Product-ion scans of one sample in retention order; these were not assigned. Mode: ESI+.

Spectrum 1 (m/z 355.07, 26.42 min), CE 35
267.04 ... 999, 284.81 ... 146, 337.06 ... 57, 339.06 ... 38

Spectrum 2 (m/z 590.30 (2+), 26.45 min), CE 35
293.13 ... 389, 303.16 ... 263, 404.31 ... 926, 422.19 ... 261, 517.37 ... 739, 535.15 ... 287, 645.44 ... 751, 758.54 ... 495, 776.35 ... 397, 887.61 ... 999

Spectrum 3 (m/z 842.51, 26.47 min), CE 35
436.06 ... 523, 535.29 ... 220, 553.35 ... 257, 709.34 ... 163, 780.56 ... 154, 798.57 ... 648, 812.67 ... 166, 824.05 ... 372, 824.69 ... 999, 825.58 ... 257

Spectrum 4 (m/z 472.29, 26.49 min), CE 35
140.08 ... 85, 158.14 ... 80, 175.13 ... 183, 212.14 ... 141, 255.10 ... 999, 272.23 ... 393, 442.29 ... 150, 454.21 ... 369, 455.23 ... 168, 462.66 ... 68

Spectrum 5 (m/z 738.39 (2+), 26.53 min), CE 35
376.37 ... 467, 489.26 ... 999, 588.47 ... 470, 830.49 ... 782, 958.55 ... 530, 970.54 ... 424, 987.45 ... 510, 1086.61 ... 624, 1100.58 ... 571, 1228.67 ... 691

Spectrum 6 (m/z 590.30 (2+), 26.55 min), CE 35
293.03 ... 384, 404.26 ... 912, 517.35 ... 712, 535.20 ... 282, 572.67 ... 332, 581.62 ... 290, 645.45 ... 727, 758.52 ... 457, 776.36 ... 322, 887.59 ... 999

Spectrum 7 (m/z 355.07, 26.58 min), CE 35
266.97 ... 999, 284.95 ... 145, 337.07 ... 60, 339.09 ... 39

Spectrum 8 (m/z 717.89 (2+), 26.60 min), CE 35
610.68 ... 360, 618.36 ... 492, 680.48 ... 542, 699.38 ... 502, 700.30 ... 586, 708.32 ... 427, 709.29 ... 563, 923.50 ... 354, 990.66 ... 999, 991.69 ... 449

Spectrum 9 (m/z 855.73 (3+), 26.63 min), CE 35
783.45 ... 109, 810.45 ... 154, 837.71 ... 96, 838.49 ... 215, 956.78 ... 139, 965.53 ... 999, 966.19 ... 474, 1001.28 ... 480, 1081.33 ... 533, 1174.32 ... 188

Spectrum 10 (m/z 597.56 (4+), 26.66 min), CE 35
419.91 ... 35, 511.90 ... 93, 580.08 ... 97, 683.24 ... 73, 715.02 ... 35, 718.66 ... 37, 721.02 ... 999, 762.04 ... 54, 767.06 ... 82, 767.82 ... 36

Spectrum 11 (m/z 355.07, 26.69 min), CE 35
266.95 ... 999, 284.96 ... 136, 336.98 ... 61, 339.19 ... 34

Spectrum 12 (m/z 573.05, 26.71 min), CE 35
209.96 ... 999, 255.15 ... 100, 404.24 ... 72, 526.73 ... 70, 536.57 ... 61, 537.44 ... 74, 554.58 ... 477, 555.37 ... 256, 556.04 ... 543, 563.53 ... 156

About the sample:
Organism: Homo sapiens
Instrument: Thermo LTQ XL
Fraction: gel slice D
Treatment: exercise on treadmill
Material: sweat
Method: gel loaded with 2ug_Protein
This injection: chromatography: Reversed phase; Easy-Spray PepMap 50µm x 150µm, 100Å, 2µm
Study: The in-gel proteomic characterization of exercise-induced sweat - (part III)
